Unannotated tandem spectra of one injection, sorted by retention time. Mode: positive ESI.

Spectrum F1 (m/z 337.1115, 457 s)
303.240: 999
319.297: 953
335.181: 908

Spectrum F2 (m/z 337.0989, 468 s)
211.850: 70
219.128: 79
279.922: 76
282.078: 61
313.283: 64
335.181: 119
337.104: 999

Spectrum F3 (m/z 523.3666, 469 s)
184.224: 431
257.243: 450
329.784: 450
371.233: 470
438.981: 450
460.772: 470
479.398: 549
480.513: 549
483.371: 509
521.339: 999

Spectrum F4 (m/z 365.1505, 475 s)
107.965: 955
131.084: 825
134.996: 825
163.991: 825
232.933: 955
235.089: 869
284.119: 999
300.901: 869
303.282: 955
328.280: 869

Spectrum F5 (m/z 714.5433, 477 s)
125.941: 83
175.095: 79
177.106: 94
279.075: 87
283.276: 90
343.316: 87
398.402: 90
430.801: 98
546.884: 83
714.537: 999

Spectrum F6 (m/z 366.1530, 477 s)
144.089: 999
161.079: 791
201.087: 833
237.967: 791
243.096: 749
244.096: 916
250.865: 833
255.216: 958
323.045: 999

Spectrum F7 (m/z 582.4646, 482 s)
133.087: 91
205.101: 91
228.202: 103
232.130: 107
251.135: 95
299.296: 151
313.258: 99
328.198: 115
537.438: 190
582.458: 999

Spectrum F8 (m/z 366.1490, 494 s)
128.983: 845
141.112: 730
211.087: 807
215.191: 807
243.092: 999
251.160: 730
252.877: 768
261.100: 768
363.256: 768

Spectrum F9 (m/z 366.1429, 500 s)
107.967: 113
141.116: 108
161.138: 113
179.093: 135
184.894: 108
221.161: 103
229.089: 119
243.093: 135
246.912: 119
366.139: 999

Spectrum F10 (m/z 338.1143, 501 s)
95.092: 137
107.967: 266
141.979: 187
217.190: 137
247.243: 144
255.991: 144
277.148: 201
338.109: 999

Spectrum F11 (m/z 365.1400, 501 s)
157.975: 49
158.961: 54
187.153: 47
217.076: 47
315.256: 47
365.136: 999

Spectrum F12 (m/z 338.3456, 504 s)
111.117: 167
123.117: 159
167.176: 152
198.186: 159
224.237: 145
247.239: 145
254.248: 246
303.299: 413
321.321: 210
338.341: 999

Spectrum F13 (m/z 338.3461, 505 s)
97.098: 329
100.077: 255
107.963: 255
114.088: 255
225.155: 266
226.215: 510
254.242: 255
303.299: 319
321.314: 882
338.344: 999

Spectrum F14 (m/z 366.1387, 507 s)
244.098: 116
251.044: 150
279.031: 129
279.692: 136
364.116: 190
366.137: 999

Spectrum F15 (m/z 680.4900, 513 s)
327.076: 174
337.110: 119
365.139: 160
383.141: 327
439.201: 687
440.210: 186
495.265: 240
496.267: 106
663.448: 999
664.457: 624

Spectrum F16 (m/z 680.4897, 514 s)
327.079: 206
383.138: 470
384.138: 112
439.201: 392
440.206: 98
496.261: 140
607.394: 144
663.454: 999
664.456: 568
665.455: 144

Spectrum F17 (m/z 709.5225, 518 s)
327.079: 256
328.082: 149
383.141: 550
439.201: 762
440.206: 216
495.263: 256
496.270: 130
663.454: 999
664.456: 351
709.512: 344

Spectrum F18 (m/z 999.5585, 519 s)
337.103: 999
338.107: 300
685.430: 264
686.441: 72
863.311: 57
878.241: 60

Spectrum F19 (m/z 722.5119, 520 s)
175.129: 70
275.096: 76
384.143: 83
400.937: 83
439.201: 139
663.455: 176
683.107: 76
685.433: 999
686.438: 528
722.513: 100

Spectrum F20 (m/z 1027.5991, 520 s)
252.871: 60
268.961: 63
347.285: 63
365.136: 999
366.140: 314
367.211: 107
427.868: 63
431.065: 72
685.429: 239
1027.588: 75

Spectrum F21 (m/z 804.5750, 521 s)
112.087: 262
141.114: 999
142.117: 116
327.085: 92
439.189: 104
440.190: 131
495.266: 158
733.502: 170
734.516: 104
804.563: 262

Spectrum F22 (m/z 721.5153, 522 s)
191.178: 95
285.162: 114
325.214: 103
440.207: 107
465.246: 107
523.247: 92
663.446: 294
685.434: 999
719.632: 114
721.510: 374

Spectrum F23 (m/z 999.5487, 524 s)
129.989: 70
191.062: 58
208.107: 61
333.207: 61
337.106: 999
338.110: 241
413.284: 61
589.465: 67
685.444: 192
861.657: 70

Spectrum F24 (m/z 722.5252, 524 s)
106.953: 71
195.126: 77
363.161: 69
391.318: 69
439.216: 82
495.265: 96
663.440: 148
685.435: 999
686.441: 165
705.491: 85

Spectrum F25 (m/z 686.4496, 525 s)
269.245: 282
270.293: 256
297.160: 205
328.093: 205
384.143: 265
386.132: 205
411.358: 213
665.460: 512
666.458: 606
684.626: 999

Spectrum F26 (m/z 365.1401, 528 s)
89.061: 15
173.133: 17
243.105: 29
252.167: 17
277.837: 15
282.212: 17
319.194: 15
363.172: 19
363.279: 18
365.136: 999

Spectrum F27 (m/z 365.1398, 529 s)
109.100: 23
137.060: 23
158.960: 29
190.903: 23
217.196: 22
238.915: 24
243.102: 28
249.987: 23
303.233: 28
365.137: 999

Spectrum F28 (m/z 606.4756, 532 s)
115.112: 124
117.090: 137
173.154: 150
175.133: 127
214.160: 172
255.229: 153
269.247: 130
597.954: 207
598.458: 172
606.469: 999

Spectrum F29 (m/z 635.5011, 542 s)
121.107: 292
269.722: 500
273.201: 317
291.221: 353
377.277: 280
589.940: 304
626.982: 999
627.475: 682
633.339: 304
633.551: 451

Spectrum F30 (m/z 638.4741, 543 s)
185.132: 251
231.191: 164
618.616: 201
626.973: 214
627.485: 259
629.452: 226
635.488: 999
635.990: 748
636.490: 505
638.469: 904

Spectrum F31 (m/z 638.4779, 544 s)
117.095: 132
173.153: 116
231.196: 141
327.763: 109
626.985: 250
627.474: 260
629.458: 193
635.488: 999
635.990: 675
636.489: 620

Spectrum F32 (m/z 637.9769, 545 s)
115.112: 103
173.153: 194
231.194: 96
264.271: 88
626.970: 194
627.475: 143
634.986: 88
635.490: 724
635.991: 557
637.968: 999

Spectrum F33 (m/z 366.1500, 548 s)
109.100: 500
129.985: 475
148.128: 675
151.097: 675
213.192: 475
243.107: 999
301.074: 525
347.308: 525

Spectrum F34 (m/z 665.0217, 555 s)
173.154: 203
269.709: 139
298.746: 145
299.729: 151
369.260: 203
656.000: 267
661.535: 331
662.448: 192
662.495: 145
665.012: 999

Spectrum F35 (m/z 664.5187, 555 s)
117.096: 71
173.155: 136
175.129: 71
233.176: 68
656.507: 106
658.486: 87
661.448: 78
661.539: 188
662.537: 134
664.510: 999

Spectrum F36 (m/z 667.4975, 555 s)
117.090: 189
173.158: 220
655.996: 243
656.501: 207
656.996: 131
663.838: 140
664.511: 999
665.011: 842
665.514: 243
667.490: 936

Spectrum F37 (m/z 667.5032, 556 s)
115.110: 135
117.091: 115
173.155: 105
214.151: 88
233.173: 86
655.995: 164
657.004: 80
664.511: 999
665.012: 691
665.513: 457

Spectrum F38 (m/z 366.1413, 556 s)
151.095: 87
243.097: 102
364.276: 117
366.141: 999

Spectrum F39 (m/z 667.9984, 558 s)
115.111: 156
173.152: 312
656.013: 170
656.494: 284
658.970: 161
664.507: 625
665.009: 999
665.512: 648
666.011: 279
667.992: 715

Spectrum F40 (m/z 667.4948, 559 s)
173.153: 152
232.193: 270
656.001: 303
656.506: 142
657.003: 175
662.231: 156
664.513: 933
665.014: 999
665.511: 615
667.493: 776

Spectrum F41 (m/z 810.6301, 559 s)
101.096: 328
173.152: 753
249.230: 397
558.353: 328
758.198: 397
765.964: 315
774.035: 328
808.228: 328
808.986: 506
810.621: 999

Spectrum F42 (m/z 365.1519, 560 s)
99.057: 799
105.035: 719
257.253: 759
363.225: 999

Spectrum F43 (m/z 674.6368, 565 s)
255.236: 199
283.262: 999
284.270: 195
589.475: 252
657.599: 223
672.488: 203
672.529: 171
672.602: 110
672.644: 110
674.633: 516

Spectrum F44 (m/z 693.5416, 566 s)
115.112: 112
117.090: 109
173.155: 150
292.304: 76
685.009: 81
685.527: 79
686.006: 96
691.271: 71
691.572: 71
693.533: 999

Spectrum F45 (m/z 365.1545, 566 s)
89.061: 807
141.107: 807
145.966: 961
160.129: 730
243.098: 999

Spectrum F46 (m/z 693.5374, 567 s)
115.111: 90
173.152: 67
231.193: 46
254.154: 48
262.252: 53
621.414: 44
685.022: 88
685.528: 90
690.880: 46
693.532: 999

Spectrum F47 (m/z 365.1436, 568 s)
127.053: 874
151.095: 832
243.097: 791
243.848: 874
244.143: 999
252.892: 916
319.277: 749
363.221: 874
363.263: 707

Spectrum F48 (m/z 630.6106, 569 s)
183.063: 73
225.039: 76
255.232: 211
283.262: 999
284.267: 142
571.228: 80
613.576: 135
613.642: 86
627.573: 90
628.465: 159

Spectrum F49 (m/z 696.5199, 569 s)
117.090: 136
173.153: 191
175.132: 92
685.025: 113
685.517: 94
688.004: 92
693.531: 770
694.033: 999
694.534: 529
696.511: 653

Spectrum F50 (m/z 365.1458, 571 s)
105.033: 884
109.100: 999
158.966: 807
163.074: 845
319.280: 884
325.193: 960
362.299: 730
363.226: 768

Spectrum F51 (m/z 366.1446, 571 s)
151.112: 89
158.961: 98
243.096: 224
284.810: 98
366.139: 999

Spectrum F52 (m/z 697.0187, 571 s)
115.111: 215
173.153: 245
281.250: 160
313.195: 185
686.035: 175
693.534: 999
694.032: 629
694.532: 784
695.032: 370
697.009: 854

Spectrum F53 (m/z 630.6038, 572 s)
255.229: 142
256.236: 118
257.244: 90
283.263: 999
284.266: 197
297.274: 145
613.577: 279
614.579: 142
628.464: 157
630.596: 291

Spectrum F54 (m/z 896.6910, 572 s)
173.155: 888
174.158: 583
175.131: 777
215.176: 583
231.199: 749
233.169: 805
313.202: 638
545.370: 999
734.512: 610
889.355: 610

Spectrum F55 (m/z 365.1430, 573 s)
106.044: 464
130.996: 428
151.105: 411
158.966: 428
164.080: 411
197.117: 357
243.104: 999
252.871: 357
362.275: 464
363.214: 375

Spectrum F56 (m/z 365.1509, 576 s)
105.029: 474
142.941: 624
164.075: 524
243.100: 999
255.070: 500
257.039: 524
316.054: 524
363.271: 474

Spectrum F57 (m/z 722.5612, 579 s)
115.114: 93
117.092: 93
283.264: 106
284.266: 101
705.495: 141
714.523: 101
715.044: 109
719.496: 125
720.672: 101
722.555: 999

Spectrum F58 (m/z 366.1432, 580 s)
151.095: 162
366.140: 999

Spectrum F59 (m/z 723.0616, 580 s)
115.111: 469
173.154: 999
215.173: 333
249.154: 321
349.259: 296
371.241: 296
379.259: 321
706.503: 419
720.623: 358
721.320: 518

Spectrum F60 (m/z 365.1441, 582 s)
164.083: 422
179.093: 555
179.119: 488
243.098: 999
244.093: 466
262.254: 422
363.047: 511
363.184: 422

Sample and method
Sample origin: Homo sapiens
Acquired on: maXis
Preparation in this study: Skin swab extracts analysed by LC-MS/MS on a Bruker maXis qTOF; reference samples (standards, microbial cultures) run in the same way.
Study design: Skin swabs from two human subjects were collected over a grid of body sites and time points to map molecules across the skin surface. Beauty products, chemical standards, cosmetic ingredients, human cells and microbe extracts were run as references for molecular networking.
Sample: material: skin swab
Title: Topobiographical molecular analysis of human skin
